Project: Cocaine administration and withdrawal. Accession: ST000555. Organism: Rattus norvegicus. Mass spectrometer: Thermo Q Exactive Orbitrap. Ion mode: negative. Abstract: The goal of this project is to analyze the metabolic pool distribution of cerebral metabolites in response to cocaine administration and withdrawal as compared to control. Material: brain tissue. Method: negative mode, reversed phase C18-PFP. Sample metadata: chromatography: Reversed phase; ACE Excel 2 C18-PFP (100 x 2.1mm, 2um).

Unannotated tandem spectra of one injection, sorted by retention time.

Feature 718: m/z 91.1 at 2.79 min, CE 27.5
90.9, 100
89.0, 4
70.9, 7
59.0, 6

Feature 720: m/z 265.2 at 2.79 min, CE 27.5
250.1, 23
237.0, 58
231.0, 12
223.1, 81
222.5, 11
206.0, 13
194.1, 29
192.9, 100
191.0, 13
179.1, 15
177.9, 12
173.0, 8
172.0, 15
160.0, 21

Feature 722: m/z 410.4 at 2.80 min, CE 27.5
393.2, 29
392.2, 100
367.1, 5
366.2, 6
348.3, 5
282.2, 17
281.1, 86
264.2, 8
263.1, 44
260.0, 7
219.1, 10
187.2, 6
127.9, 22

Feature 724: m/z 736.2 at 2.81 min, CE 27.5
717.1, 3
514.3, 100
496.3, 4

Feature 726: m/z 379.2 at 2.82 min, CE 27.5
361.0, 4
335.1, 4
334.2, 6
218.1, 8
217.0, 100

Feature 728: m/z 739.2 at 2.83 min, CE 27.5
730.0, 68
722.0, 22
721.1, 95
717.3, 14
711.3, 5
710.3, 10
709.0, 19
708.1, 100
699.9, 6
699.1, 21
666.1, 8
646.1, 14
637.2, 5
615.1, 4

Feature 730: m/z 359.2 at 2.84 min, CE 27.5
343.1, 5
342.1, 93
316.1, 5
207.0, 100
190.1, 22
151.0, 9

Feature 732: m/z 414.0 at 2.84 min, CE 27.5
397.0, 6
396.0, 7
355.1, 100
338.2, 29
337.5, 3

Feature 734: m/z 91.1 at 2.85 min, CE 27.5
90.9, 100
89.0, 4
70.8, 7
59.0, 6

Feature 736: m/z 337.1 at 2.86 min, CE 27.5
319.2, 6
317.9, 5
294.1, 12
293.1, 4
258.2, 14
257.2, 100
256.1, 6
96.8, 19

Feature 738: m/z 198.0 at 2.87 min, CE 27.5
180.9, 100

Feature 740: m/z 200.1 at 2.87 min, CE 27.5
183.1, 100
181.9, 22

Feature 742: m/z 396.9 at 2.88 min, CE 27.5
198.1, 100

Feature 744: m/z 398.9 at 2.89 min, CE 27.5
200.0, 30
199.0, 66
198.0, 100

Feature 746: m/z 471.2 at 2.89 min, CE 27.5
454.1, 100
453.1, 43
436.1, 8
410.2, 5
398.2, 6

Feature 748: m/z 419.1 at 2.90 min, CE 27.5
199.0, 7
198.0, 100
180.9, 16

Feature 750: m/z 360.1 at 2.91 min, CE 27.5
342.1, 4
312.0, 50
300.1, 5
269.9, 100
198.1, 25

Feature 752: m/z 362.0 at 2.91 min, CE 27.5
344.0, 5
343.0, 5
314.0, 57
313.0, 36
312.0, 3
302.0, 5
301.1, 5
272.0, 100
271.1, 55
270.1, 17
200.0, 25
199.1, 8
198.1, 8

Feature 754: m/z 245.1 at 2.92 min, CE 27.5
201.1, 100

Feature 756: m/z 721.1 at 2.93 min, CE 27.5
360.1, 100
312.1, 10
270.1, 24

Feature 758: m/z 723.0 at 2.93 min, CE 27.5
362.1, 4
361.0, 55
360.0, 100
313.2, 3
312.1, 10
294.2, 3
271.0, 9
270.0, 26

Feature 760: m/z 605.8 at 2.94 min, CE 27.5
576.0, 4
575.0, 4
360.0, 100
312.0, 7
270.0, 16
198.0, 15

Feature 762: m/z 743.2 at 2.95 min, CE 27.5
654.2, 12
653.1, 100
652.5, 8
582.2, 8
581.1, 69
563.1, 18
491.0, 9
419.1, 3
381.2, 4
380.1, 5
360.2, 8
312.1, 3
292.1, 7
269.9, 8

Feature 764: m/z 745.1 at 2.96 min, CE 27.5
689.0, 4
655.1, 100
654.2, 63
653.3, 8
583.2, 50
582.2, 27
581.3, 9
565.2, 14
564.1, 7
546.1, 5
493.2, 8
486.2, 7
384.2, 9
362.2, 4

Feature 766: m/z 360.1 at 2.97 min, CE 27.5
342.1, 7
324.2, 7
312.1, 39
300.0, 6
269.9, 100
198.0, 21

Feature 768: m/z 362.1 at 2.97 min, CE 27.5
344.1, 8
343.0, 6
326.1, 9
325.0, 4
314.0, 44
313.0, 19
312.2, 4
302.1, 7
272.0, 100
271.0, 53
270.0, 16
200.1, 24
199.0, 8
198.1, 5

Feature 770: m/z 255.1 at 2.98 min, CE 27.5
255.2, 14
241.1, 16
240.0, 100
213.0, 6
212.0, 32
211.1, 3

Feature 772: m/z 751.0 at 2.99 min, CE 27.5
375.0, 100
255.1, 38

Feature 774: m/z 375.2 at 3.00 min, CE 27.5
255.1, 100

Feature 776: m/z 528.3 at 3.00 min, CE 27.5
390.1, 6
367.3, 16
366.2, 100
335.2, 5
334.2, 33

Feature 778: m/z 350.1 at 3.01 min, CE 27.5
306.1, 100

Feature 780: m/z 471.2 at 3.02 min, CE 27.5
309.1, 100
277.1, 4
233.2, 7

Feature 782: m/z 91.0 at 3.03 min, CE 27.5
90.9, 100
88.9, 3
71.0, 6
59.0, 5

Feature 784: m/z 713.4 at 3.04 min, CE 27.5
696.4, 26
695.3, 82
690.7, 10
638.4, 15
621.5, 19
599.5, 38
543.5, 10
528.2, 30
494.4, 23
493.2, 41
487.2, 11
486.2, 33
485.3, 100
471.3, 25

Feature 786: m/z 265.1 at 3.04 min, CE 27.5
222.9, 5
205.9, 12
195.0, 10
194.0, 100
152.1, 4

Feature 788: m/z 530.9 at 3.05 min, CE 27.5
265.2, 100

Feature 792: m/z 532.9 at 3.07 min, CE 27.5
266.1, 19
265.2, 100

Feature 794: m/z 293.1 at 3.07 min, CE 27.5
250.1, 13
249.0, 100

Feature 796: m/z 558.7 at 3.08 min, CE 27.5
541.4, 3
540.0, 4
539.1, 3
428.4, 11
293.0, 100
265.1, 3
249.0, 6

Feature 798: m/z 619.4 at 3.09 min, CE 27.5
602.3, 27
601.3, 46
576.4, 35
575.4, 100
562.5, 20
505.5, 66
504.4, 37
454.3, 22
448.2, 44
397.3, 22
357.1, 52
340.2, 29
226.2, 33
208.2, 24

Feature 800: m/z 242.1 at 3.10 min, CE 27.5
226.0, 6
225.0, 100

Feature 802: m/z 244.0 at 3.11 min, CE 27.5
227.0, 100
226.1, 8

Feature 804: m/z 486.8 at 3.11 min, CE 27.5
244.0, 91
243.0, 10
241.9, 100
227.0, 7
225.0, 7

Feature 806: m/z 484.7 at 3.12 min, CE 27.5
241.9, 100
225.0, 6

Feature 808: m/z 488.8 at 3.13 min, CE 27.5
245.0, 19
244.0, 100
243.0, 21
242.0, 22
227.0, 6

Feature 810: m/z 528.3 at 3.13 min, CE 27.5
390.1, 3
367.2, 14
366.1, 100
335.2, 5
334.1, 28
300.1, 5

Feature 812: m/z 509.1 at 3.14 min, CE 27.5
266.1, 4
265.0, 22
245.1, 8
244.0, 99
243.0, 19
241.9, 100
226.9, 18
226.1, 5
225.0, 19

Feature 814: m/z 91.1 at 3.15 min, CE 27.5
90.9, 100
89.0, 2
70.9, 6
59.0, 5

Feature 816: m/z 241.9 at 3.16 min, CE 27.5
226.0, 5
224.9, 100

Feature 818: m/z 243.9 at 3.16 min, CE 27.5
228.0, 8
226.9, 100
226.1, 15
225.3, 4
199.1, 4

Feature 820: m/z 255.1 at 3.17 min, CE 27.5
255.3, 86
240.1, 12
237.9, 36
237.0, 100
235.9, 41
223.1, 17
216.1, 30
212.2, 35
211.1, 72
210.2, 32
208.0, 15
195.3, 11
184.1, 9
167.2, 13

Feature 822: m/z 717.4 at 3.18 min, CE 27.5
708.7, 6
706.5, 77
704.6, 50
701.9, 100
699.6, 40
698.4, 31
697.7, 30
696.8, 30
693.6, 16
688.9, 8
685.4, 8
673.2, 9
607.3, 18
484.0, 7

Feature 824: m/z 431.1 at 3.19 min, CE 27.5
413.2, 5
352.2, 21
351.2, 100
350.3, 12
349.2, 39
320.2, 15
319.2, 70
305.2, 16
275.3, 14
274.2, 3
273.2, 7
243.1, 6

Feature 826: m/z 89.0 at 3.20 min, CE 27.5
88.9, 100

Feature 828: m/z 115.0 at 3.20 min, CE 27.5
115.0, 100
97.0, 2
71.1, 2

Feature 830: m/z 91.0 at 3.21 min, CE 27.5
90.9, 100
88.9, 3
70.8, 7
58.9, 6

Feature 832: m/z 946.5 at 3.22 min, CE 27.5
929.4, 11
928.5, 33
917.5, 49
916.5, 100
899.5, 6
898.4, 7
829.4, 3
483.3, 7
482.3, 28

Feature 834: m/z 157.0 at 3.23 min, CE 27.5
157.0, 100
139.0, 7
138.2, 1
129.0, 1
113.0, 8
112.2, 1
95.1, 1

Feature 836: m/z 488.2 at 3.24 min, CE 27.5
409.3, 26
408.2, 100
406.3, 13
376.4, 10
265.1, 7

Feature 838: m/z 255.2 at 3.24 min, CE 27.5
255.2, 35
238.1, 23
237.0, 100
236.2, 11
226.1, 16
223.0, 16
222.0, 79
211.0, 47
210.1, 20
193.2, 14
192.3, 12
184.3, 14
183.0, 20
180.3, 12

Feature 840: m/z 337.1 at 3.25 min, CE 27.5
294.2, 12
293.1, 100

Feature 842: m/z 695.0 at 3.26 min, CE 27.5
684.2, 18
683.0, 3
679.5, 100
678.8, 5
675.7, 16
674.9, 11
668.5, 11
665.1, 4
664.4, 6
654.4, 4
632.6, 6
610.5, 6
483.7, 4
478.0, 3

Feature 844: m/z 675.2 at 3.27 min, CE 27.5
338.2, 13
337.1, 100
294.1, 4
293.1, 34
278.1, 4
277.0, 8

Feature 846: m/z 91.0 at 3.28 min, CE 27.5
90.9, 100
89.1, 4
71.0, 6
58.9, 6

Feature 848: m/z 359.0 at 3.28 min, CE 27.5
341.2, 4
316.1, 17
315.1, 100
313.0, 7

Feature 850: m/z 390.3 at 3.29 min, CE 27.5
373.2, 20
372.1, 100
347.1, 10
346.1, 26
330.2, 8
303.2, 23
249.0, 7
243.0, 5

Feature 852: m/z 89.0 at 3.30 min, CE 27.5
88.9, 100

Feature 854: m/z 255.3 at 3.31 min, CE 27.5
255.1, 22
238.0, 4
237.0, 28
236.2, 6
235.1, 4
212.2, 21
211.2, 100
210.1, 5
181.2, 6
180.1, 17
154.1, 4
131.2, 5
86.9, 6
74.0, 13

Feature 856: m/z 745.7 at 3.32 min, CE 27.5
734.8, 20
733.6, 4
732.6, 30
731.2, 10
730.3, 100
728.5, 4
726.5, 21
725.7, 8
717.5, 5
700.5, 8
694.1, 3
685.5, 5
467.9, 4

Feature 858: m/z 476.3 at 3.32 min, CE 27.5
282.1, 12
281.0, 100
194.2, 4

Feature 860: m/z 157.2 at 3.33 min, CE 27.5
157.0, 100
139.0, 4
129.1, 1
125.1, 2
115.1, 1
114.1, 1
113.0, 7
112.1, 1
111.0, 2
99.0, 1
85.0, 1

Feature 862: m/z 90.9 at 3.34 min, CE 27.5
90.9, 100
89.0, 4
71.0, 11
58.9, 5

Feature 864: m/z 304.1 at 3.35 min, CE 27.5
260.1, 100

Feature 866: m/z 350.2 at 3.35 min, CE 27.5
332.2, 4
306.2, 3
263.0, 100
245.0, 27
211.1, 12

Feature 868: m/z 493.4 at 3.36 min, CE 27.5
476.3, 30
475.3, 100
474.3, 5
448.4, 21
447.3, 79
430.3, 8
429.3, 35
412.3, 3
411.5, 6
393.3, 4
361.3, 6

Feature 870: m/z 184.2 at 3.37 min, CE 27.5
167.1, 31
166.1, 36
165.0, 95
155.0, 11
152.9, 15
141.1, 36
140.1, 20
139.0, 100
124.8, 22
123.0, 8
109.0, 19
100.9, 14
93.0, 9
89.0, 54

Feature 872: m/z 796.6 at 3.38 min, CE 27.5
786.8, 3
785.7, 8
785.0, 100
784.3, 28
779.1, 38
778.4, 5
752.5, 88
751.9, 6
746.8, 5
709.7, 4

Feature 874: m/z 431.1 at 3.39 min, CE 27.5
412.2, 7
352.3, 12
351.2, 82
350.1, 18
349.2, 100
320.3, 15
319.2, 66
317.1, 5
306.3, 7
305.2, 35
290.1, 6
275.2, 18
273.1, 25
241.1, 11

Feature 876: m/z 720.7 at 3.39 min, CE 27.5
710.6, 36
708.6, 50
705.7, 33
704.7, 100
700.5, 16
699.8, 39
698.6, 20
690.6, 25
689.9, 21
684.0, 21
680.2, 28
676.0, 13
670.1, 11
654.0, 13

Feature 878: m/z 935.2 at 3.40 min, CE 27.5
926.0, 46
918.1, 14
917.1, 61
913.2, 12
904.4, 5
892.0, 6
638.3, 45
637.2, 93
620.2, 19
619.2, 42
557.2, 12
541.3, 5
540.3, 27
539.3, 100

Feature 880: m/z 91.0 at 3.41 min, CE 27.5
90.9, 100
88.9, 3
71.0, 9
59.1, 6

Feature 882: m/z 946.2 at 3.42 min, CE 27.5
928.4, 10
915.6, 17
868.8, 7
819.5, 6
808.7, 6
677.2, 7
661.1, 7
660.2, 44
659.3, 100
641.4, 9
579.6, 6
562.2, 16
561.3, 38
539.2, 6

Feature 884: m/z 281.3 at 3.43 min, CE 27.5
264.2, 4
263.1, 100

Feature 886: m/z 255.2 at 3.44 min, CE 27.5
255.2, 4
238.1, 16
237.1, 100
236.1, 4
211.0, 11
194.1, 13
193.1, 81
154.2, 3

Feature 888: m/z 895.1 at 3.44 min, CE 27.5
880.7, 53
879.9, 71
877.0, 13
871.9, 16
871.1, 82
866.0, 17
865.2, 100
862.0, 5
856.6, 22
856.0, 11
850.6, 18
850.0, 13
841.3, 6
783.1, 6

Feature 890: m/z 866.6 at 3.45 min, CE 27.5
852.4, 9
851.5, 100
848.4, 4
843.5, 10
842.6, 72
837.7, 4
836.7, 76
833.6, 5
828.2, 14
827.4, 13
821.7, 18
812.7, 5
759.1, 3
643.3, 3

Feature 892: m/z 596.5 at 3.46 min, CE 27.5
586.4, 41
580.7, 36
576.6, 100
570.4, 6
566.7, 17

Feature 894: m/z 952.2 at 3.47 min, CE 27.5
937.6, 40
936.9, 70
935.0, 10
933.9, 33
928.9, 26
928.2, 100
923.1, 24
922.2, 89
919.4, 10
913.7, 19
912.9, 18
907.1, 14
899.0, 8
898.3, 7

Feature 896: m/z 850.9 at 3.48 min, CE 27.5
740.5, 15
739.6, 100

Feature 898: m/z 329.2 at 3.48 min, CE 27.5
312.1, 7
311.3, 34
285.2, 3
272.2, 15
271.1, 100
254.1, 4
253.2, 5

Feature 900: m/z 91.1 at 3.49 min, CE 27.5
90.9, 100
89.0, 3
71.0, 8
58.9, 6
